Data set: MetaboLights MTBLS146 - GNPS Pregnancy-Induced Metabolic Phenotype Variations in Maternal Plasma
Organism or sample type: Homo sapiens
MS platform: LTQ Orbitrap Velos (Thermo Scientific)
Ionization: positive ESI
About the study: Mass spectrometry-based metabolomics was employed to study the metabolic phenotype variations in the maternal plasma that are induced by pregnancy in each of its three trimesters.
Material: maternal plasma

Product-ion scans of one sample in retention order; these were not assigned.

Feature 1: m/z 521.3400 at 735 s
185.190 : 3 | 502.537 : 100 | 503.374 : 89

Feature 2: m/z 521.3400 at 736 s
185.141 : 6 | 503.575 : 100

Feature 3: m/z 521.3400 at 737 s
502.675 : 100 | 503.587 : 54

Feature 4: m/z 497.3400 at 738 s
479.537 : 100

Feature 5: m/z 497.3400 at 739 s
185.189 : 3 | 478.669 : 100 | 479.551 : 55

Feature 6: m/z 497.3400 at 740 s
185.118 : 9 | 479.373 : 100 | 480.019 : 6

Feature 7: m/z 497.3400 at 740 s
184.121 : 99 | 185.098 : 9 | 479.443 : 100

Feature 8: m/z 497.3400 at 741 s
184.086 : 100 | 185.059 : 8 | 479.412 : 69

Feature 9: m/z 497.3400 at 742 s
185.123 : 9 | 479.332 : 100 | 480.002 : 5

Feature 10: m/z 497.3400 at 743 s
184.067 : 47 | 185.044 : 5 | 478.368 : 100 | 479.344 : 60

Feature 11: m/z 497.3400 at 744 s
184.108 : 26 | 478.660 : 100 | 479.398 : 22

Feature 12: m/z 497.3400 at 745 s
185.126 : 3 | 478.678 : 100 | 479.587 : 55

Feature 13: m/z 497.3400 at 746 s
184.104 : 86 | 185.092 : 8 | 479.382 : 100 | 480.046 : 4

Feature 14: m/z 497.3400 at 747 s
184.117 : 100 | 185.082 : 8 | 479.424 : 96

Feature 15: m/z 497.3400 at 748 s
184.092 : 50 | 185.096 : 7 | 478.430 : 100 | 479.388 : 85 | 480.031 : 3

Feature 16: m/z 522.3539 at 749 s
504.419 : 100 | 505.060 : 54

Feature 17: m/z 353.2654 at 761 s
175.068 : 10 | 177.098 : 11 | 217.188 : 8 | 239.261 : 10 | 240.304 : 12 |
241.294 : 29 | 247.275 : 9 | 263.285 : 9 | 275.278 : 9 | 279.327 : 13 |
281.253 : 15 | 283.261 : 11 | 290.870 : 11 | 293.123 : 89 | 294.316 : 35 |
307.276 : 37 | 309.284 : 41 | 310.307 : 32 | 318.743 : 14 | 320.341 : 42 |
321.299 : 80 | 323.115 : 100 | 324.268 : 17 | 325.192 : 65 | 335.340 : 36 |
337.355 : 12 | 338.323 : 14 | 353.270 : 35

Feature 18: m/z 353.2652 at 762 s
135.181 : 11 | 162.109 : 12 | 181.150 : 12 | 187.151 : 11 | 261.161 : 13 |
280.984 : 11 | 285.342 : 15 | 291.756 : 16 | 293.019 : 86 | 294.277 : 18 |
295.333 : 35 | 297.330 : 41 | 299.281 : 14 | 303.311 : 10 | 306.280 : 10 |
307.241 : 29 | 308.217 : 56 | 309.177 : 49 | 310.271 : 23 | 311.158 : 39 |
320.218 : 48 | 321.139 : 37 | 322.218 : 30 | 323.130 : 100 | 325.098 : 74 |
336.419 : 32 | 338.380 : 15 | 339.374 : 17

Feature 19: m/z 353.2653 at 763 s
173.065 : 7 | 228.200 : 9 | 236.243 : 8 | 245.188 : 8 | 253.279 : 10 |
264.832 : 9 | 269.289 : 8 | 275.304 : 9 | 281.228 : 27 | 290.776 : 14 |
293.111 : 81 | 295.271 : 12 | 296.310 : 21 | 297.341 : 20 | 307.280 : 24 |
309.383 : 57 | 310.330 : 25 | 311.143 : 38 | 320.120 : 33 | 321.217 : 40 |
322.378 : 17 | 323.031 : 100 | 324.231 : 11 | 325.053 : 82 | 326.191 : 13 |
334.781 : 14 | 335.405 : 29 | 336.368 : 34

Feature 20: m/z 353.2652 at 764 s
148.030 : 6 | 189.093 : 10 | 209.264 : 7 | 216.070 : 9 | 217.198 : 9 |
223.138 : 7 | 256.292 : 9 | 261.277 : 17 | 266.274 : 14 | 279.312 : 34 |
280.225 : 17 | 281.179 : 14 | 282.210 : 13 | 292.007 : 7 | 293.235 : 48 |
294.312 : 8 | 297.298 : 13 | 307.236 : 41 | 308.381 : 30 | 309.255 : 42 |
311.193 : 22 | 319.330 : 6 | 321.375 : 41 | 323.060 : 100 | 324.199 : 11 |
325.284 : 68 | 336.417 : 23 | 339.179 : 8

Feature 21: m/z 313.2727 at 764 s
95.121 : 41 | 103.129 : 4 | 111.134 : 7 | 117.095 : 3 | 137.146 : 14 |
151.154 : 8 | 165.160 : 6 | 187.147 : 3 | 221.248 : 8 | 239.290 : 45 |
257.315 : 100 | 269.248 : 4

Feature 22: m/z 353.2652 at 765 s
129.068 : 11 | 161.188 : 11 | 163.100 : 13 | 175.218 : 17 | 197.195 : 14 |
213.050 : 10 | 215.154 : 11 | 241.222 : 11 | 265.161 : 11 | 279.347 : 19 |
281.299 : 16 | 293.027 : 77 | 296.370 : 24 | 297.358 : 25 | 307.220 : 79 |
308.249 : 55 | 309.250 : 68 | 317.152 : 18 | 320.282 : 37 | 321.308 : 76 |
322.212 : 25 | 323.069 : 100 | 325.104 : 94 | 333.400 : 11 | 335.355 : 73 |
336.399 : 42 | 337.354 : 14 | 339.401 : 12

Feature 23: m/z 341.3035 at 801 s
111.153 : 100 | 135.166 : 22 | 137.170 : 89 | 139.172 : 19 | 151.192 : 50 |
153.181 : 15 | 159.197 : 13 | 165.209 : 29 | 173.173 : 20 | 185.202 : 5 |
187.167 : 21 | 191.215 : 6 | 193.182 : 22 | 195.242 : 7 | 201.204 : 29 |
215.233 : 26 | 229.257 : 24 | 254.072 : 4 | 277.344 : 22 | 295.315 : 19 |
296.261 : 5 | 297.282 : 13 | 298.243 : 6 | 309.358 : 53 | 336.347 : 5

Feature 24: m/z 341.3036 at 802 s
97.111 : 6 | 109.147 : 91 | 117.108 : 9 | 123.161 : 89 | 125.127 : 19 |
137.148 : 56 | 139.165 : 12 | 149.142 : 8 | 151.139 : 31 | 153.124 : 11 |
163.164 : 7 | 165.183 : 15 | 167.189 : 8 | 173.150 : 13 | 179.156 : 10 |
187.197 : 15 | 193.212 : 12 | 201.166 : 17 | 215.189 : 18 | 229.269 : 12 |
247.306 : 7 | 249.291 : 43 | 265.316 : 14 | 267.326 : 100 | 277.281 : 11 |
295.245 : 11 | 309.267 : 35 | 323.349 : 15

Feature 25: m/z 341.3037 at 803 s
103.070 : 4 | 109.124 : 24 | 123.137 : 23 | 125.142 : 4 | 137.136 : 14 |
151.153 : 7 | 165.174 : 5 | 179.170 : 4 | 187.160 : 3 | 201.196 : 5 |
215.254 : 5 | 249.293 : 9 | 267.324 : 26 | 277.270 : 3 | 285.345 : 100 |
309.362 : 12 | 323.376 : 4

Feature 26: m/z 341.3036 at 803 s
103.118 : 3 | 109.116 : 24 | 123.125 : 21 | 125.149 : 5 | 137.143 : 14 |
139.148 : 3 | 151.139 : 9 | 179.189 : 4 | 187.166 : 4 | 201.170 : 4 |
215.182 : 4 | 267.293 : 25 | 277.315 : 3 | 285.348 : 100 | 286.021 : 4 |
309.282 : 9 | 323.341 : 4

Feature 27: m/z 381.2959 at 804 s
167.077 : 11 | 187.083 : 15 | 197.048 : 11 | 210.159 : 19 | 269.230 : 24 |
283.192 : 51 | 289.810 : 23 | 293.167 : 21 | 294.698 : 13 | 309.341 : 12 |
310.721 : 24 | 321.221 : 75 | 322.106 : 9 | 323.358 : 25 | 325.097 : 36 |
335.365 : 51 | 336.280 : 61 | 337.186 : 24 | 338.379 : 13 | 345.257 : 25 |
349.414 : 100 | 351.091 : 11 | 353.250 : 19 | 359.684 : 13 | 363.398 : 94 |
364.436 : 11 | 372.292 : 20 | 372.958 : 14

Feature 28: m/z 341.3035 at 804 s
97.129 : 7 | 103.100 : 9 | 109.131 : 100 | 111.143 : 58 | 117.144 : 10 |
121.102 : 8 | 123.150 : 73 | 125.138 : 16 | 137.115 : 46 | 149.175 : 8 |
153.151 : 10 | 163.210 : 7 | 165.153 : 13 | 173.163 : 10 | 179.169 : 12 |
181.231 : 4 | 187.204 : 8 | 191.242 : 4 | 193.154 : 9 | 201.166 : 13 |
215.257 : 17 | 229.204 : 14 | 243.239 : 5 | 247.251 : 6 | 265.301 : 10 |
291.351 : 4 | 295.368 : 7 | 323.377 : 12

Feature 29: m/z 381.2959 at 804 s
181.178 : 15 | 209.002 : 17 | 210.131 : 14 | 225.203 : 17 | 235.230 : 13 |
255.267 : 13 | 269.194 : 52 | 291.223 : 32 | 293.323 : 18 | 305.226 : 21 |
307.376 : 18 | 321.258 : 70 | 322.267 : 15 | 325.308 : 89 | 335.286 : 100 |
337.142 : 37 | 337.954 : 19 | 339.375 : 15 | 345.298 : 14 | 348.361 : 11 |
349.295 : 85 | 350.176 : 12 | 351.058 : 25 | 352.712 : 25 | 362.427 : 24 |
363.405 : 99 | 371.373 : 13 | 372.404 : 11

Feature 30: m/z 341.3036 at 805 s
103.131 : 10 | 109.147 : 95 | 111.150 : 64 | 121.149 : 11 | 123.146 : 83 |
125.154 : 19 | 131.166 : 5 | 135.120 : 6 | 137.152 : 48 | 139.126 : 9 |
145.186 : 6 | 149.151 : 9 | 151.192 : 27 | 159.147 : 8 | 163.122 : 7 |
165.188 : 19 | 173.219 : 8 | 177.081 : 6 | 179.218 : 12 | 187.138 : 15 |
193.216 : 15 | 201.188 : 17 | 215.193 : 17 | 243.232 : 5 | 267.315 : 100 |
277.281 : 11 | 281.312 : 4 | 295.222 : 6

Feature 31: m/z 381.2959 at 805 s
189.181 : 16 | 210.117 : 16 | 211.212 : 16 | 251.162 : 14 | 255.243 : 12 |
257.196 : 10 | 269.215 : 50 | 281.257 : 12 | 283.342 : 35 | 291.202 : 23 |
293.275 : 22 | 295.347 : 11 | 301.207 : 13 | 307.299 : 15 | 309.014 : 13 |
311.389 : 33 | 317.228 : 12 | 321.255 : 74 | 322.295 : 11 | 323.298 : 20 |
324.265 : 10 | 325.263 : 46 | 336.353 : 77 | 338.326 : 16 | 348.375 : 13 |
349.369 : 100 | 363.415 : 69 | 372.440 : 13

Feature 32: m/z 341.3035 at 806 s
109.142 : 26 | 123.141 : 21 | 137.113 : 12 | 151.148 : 6 | 165.197 : 4 |
187.142 : 4 | 201.211 : 4 | 215.184 : 4 | 249.301 : 9 | 267.325 : 26 |
285.355 : 100 | 309.237 : 9 | 323.342 : 5

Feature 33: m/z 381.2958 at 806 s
147.166 : 10 | 189.125 : 15 | 210.074 : 16 | 255.184 : 12 | 264.252 : 10 |
269.127 : 17 | 280.228 : 15 | 291.238 : 42 | 292.078 : 13 | 293.280 : 15 |
295.308 : 10 | 296.257 : 17 | 307.103 : 12 | 308.319 : 11 | 321.193 : 100 |
322.239 : 19 | 323.396 : 42 | 324.398 : 9 | 325.273 : 17 | 335.403 : 48 |
336.277 : 68 | 337.139 : 19 | 349.347 : 83 | 350.226 : 13 | 353.268 : 15 |
363.260 : 93 | 366.245 : 12 | 372.225 : 14

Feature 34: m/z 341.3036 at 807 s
123.164 : 84 | 131.171 : 4 | 135.149 : 7 | 137.169 : 60 | 149.162 : 9 |
151.152 : 27 | 153.161 : 13 | 159.198 : 5 | 163.159 : 11 | 165.214 : 19 |
173.226 : 11 | 187.164 : 18 | 201.170 : 16 | 207.245 : 3 | 223.245 : 4 |
229.265 : 15 | 267.326 : 100 | 277.323 : 16 | 298.256 : 6 | 309.315 : 39

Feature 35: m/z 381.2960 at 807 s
161.138 : 12 | 167.085 : 15 | 189.189 : 12 | 210.171 : 72 | 211.252 : 16 |
217.140 : 10 | 235.007 : 11 | 255.306 : 12 | 269.154 : 25 | 283.337 : 73 |
291.221 : 17 | 293.220 : 16 | 309.354 : 13 | 321.310 : 95 | 322.388 : 31 |
325.286 : 48 | 335.192 : 90 | 336.261 : 97 | 337.405 : 27 | 338.361 : 26 |
349.359 : 94 | 350.404 : 30 | 351.246 : 30 | 352.969 : 11 | 362.265 : 10 |
363.325 : 100 | 364.337 : 24 | 372.401 : 38

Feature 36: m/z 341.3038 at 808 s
109.140 : 26 | 111.121 : 14 | 123.157 : 20 | 125.154 : 4 | 137.155 : 13 |
151.184 : 8 | 153.127 : 3 | 165.172 : 4 | 187.068 : 4 | 201.148 : 4 |
249.299 : 10 | 267.323 : 24 | 277.311 : 4 | 285.332 : 100 | 309.271 : 12 |
323.284 : 6

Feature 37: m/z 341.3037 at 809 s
103.129 : 13 | 109.139 : 100 | 111.147 : 64 | 123.135 : 87 | 125.155 : 18 |
135.120 : 10 | 137.112 : 55 | 139.145 : 8 | 151.154 : 25 | 153.138 : 10 |
159.106 : 7 | 165.173 : 23 | 167.202 : 8 | 173.129 : 13 | 187.126 : 18 |
191.238 : 6 | 201.127 : 13 | 215.210 : 16 | 229.234 : 11 | 243.237 : 7 |
247.242 : 11 | 249.306 : 33 | 265.324 : 8 | 267.332 : 90 | 277.333 : 11 |
295.314 : 9 | 309.356 : 34 | 323.371 : 19

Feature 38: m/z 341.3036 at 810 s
103.105 : 3 | 111.129 : 16 | 123.114 : 22 | 125.123 : 4 | 137.150 : 15 |
151.173 : 7 | 165.139 : 4 | 187.147 : 3 | 193.214 : 3 | 201.195 : 3 |
215.204 : 5 | 229.175 : 3 | 249.285 : 9 | 267.300 : 27 | 277.259 : 5 |
285.340 : 100 | 309.309 : 13 | 323.347 : 5

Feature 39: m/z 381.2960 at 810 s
199.202 : 14 | 210.038 : 40 | 241.267 : 16 | 255.295 : 18 | 269.206 : 26 |
283.299 : 64 | 291.221 : 31 | 293.081 : 12 | 295.217 : 16 | 297.252 : 15 |
309.334 : 17 | 311.303 : 12 | 319.030 : 12 | 321.235 : 59 | 322.367 : 12 |
324.203 : 13 | 325.240 : 33 | 335.349 : 42 | 336.375 : 72 | 337.297 : 27 |
349.292 : 100 | 350.268 : 15 | 351.320 : 20 | 352.059 : 12 | 353.268 : 26 |
354.100 : 12 | 362.808 : 24 | 372.341 : 27

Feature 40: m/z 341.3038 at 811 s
103.096 : 11 | 117.141 : 11 | 121.138 : 8 | 123.139 : 89 | 125.166 : 24 |
131.120 : 5 | 137.166 : 51 | 139.167 : 10 | 151.178 : 29 | 153.149 : 14 |
163.187 : 9 | 165.185 : 16 | 167.184 : 10 | 173.097 : 13 | 177.171 : 7 |
179.188 : 11 | 187.241 : 15 | 191.179 : 4 | 199.061 : 4 | 201.215 : 17 |
227.235 : 4 | 243.271 : 10 | 267.315 : 100 | 277.234 : 19 | 295.260 : 7 |
296.266 : 4 | 309.339 : 49 | 323.385 : 22

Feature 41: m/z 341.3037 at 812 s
111.139 : 59 | 117.153 : 7 | 121.124 : 7 | 123.124 : 82 | 125.159 : 14 |
137.137 : 49 | 139.163 : 8 | 149.165 : 14 | 151.164 : 31 | 153.144 : 11 |
159.139 : 7 | 165.176 : 17 | 167.194 : 9 | 173.124 : 10 | 177.177 : 8 |
179.174 : 11 | 187.137 : 16 | 193.210 : 14 | 201.180 : 16 | 207.203 : 7 |
215.203 : 15 | 229.130 : 11 | 247.299 : 7 | 249.306 : 41 | 267.321 : 100 |
277.303 : 19 | 295.219 : 9 | 309.357 : 52

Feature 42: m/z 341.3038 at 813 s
103.061 : 4 | 109.105 : 28 | 111.131 : 17 | 123.118 : 20 | 125.155 : 5 |
137.137 : 16 | 151.166 : 8 | 165.137 : 5 | 187.116 : 4 | 193.200 : 3 |
201.152 : 4 | 215.196 : 6 | 267.324 : 27 | 277.285 : 5 | 285.350 : 100 |
309.349 : 14 | 323.369 : 7

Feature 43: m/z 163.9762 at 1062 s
118.004 : 19 | 131.930 : 100 | 133.050 : 5 | 134.003 : 48 | 135.151 : 4

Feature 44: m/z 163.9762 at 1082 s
117.980 : 18 | 131.985 : 100 | 133.993 : 46 | 135.024 : 4 | 136.055 : 3

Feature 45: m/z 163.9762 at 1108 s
117.966 : 18 | 131.956 : 100 | 133.001 : 5 | 133.960 : 49 | 135.069 : 4 |
136.016 : 5

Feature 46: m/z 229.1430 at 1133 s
111.107 : 7 | 129.101 : 36 | 141.117 : 4 | 147.066 : 40 | 193.132 : 11 |
197.020 : 5 | 211.173 : 100

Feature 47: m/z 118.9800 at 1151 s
86.977 : 10 | 88.961 : 100 | 91.033 : 9 | 105.033 : 4

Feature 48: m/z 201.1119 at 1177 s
111.130 : 30 | 129.113 : 97 | 147.086 : 8 | 155.112 : 4 | 169.026 : 15 |
173.068 : 6 | 183.116 : 100

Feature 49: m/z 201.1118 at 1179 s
101.103 : 3 | 111.110 : 30 | 129.072 : 94 | 147.083 : 7 | 169.036 : 14 |
173.055 : 5 | 183.114 : 100

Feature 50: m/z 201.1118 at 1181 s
111.111 : 30 | 129.063 : 100 | 147.062 : 6 | 169.047 : 14 | 173.037 : 5 |
183.116 : 97

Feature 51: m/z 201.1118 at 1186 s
101.108 : 3 | 111.123 : 29 | 129.113 : 95 | 147.138 : 6 | 155.089 : 4 |
157.040 : 4 | 169.027 : 14 | 173.089 : 6 | 183.120 : 100

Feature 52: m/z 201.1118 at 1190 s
111.128 : 30 | 129.127 : 92 | 147.121 : 6 | 155.145 : 4 | 157.048 : 3 |
169.066 : 14 | 173.066 : 6 | 183.134 : 100

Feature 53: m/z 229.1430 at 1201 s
83.084 : 5 | 129.103 : 39 | 141.081 : 4 | 147.085 : 47 | 193.098 : 12 |
197.029 : 3 | 211.145 : 100
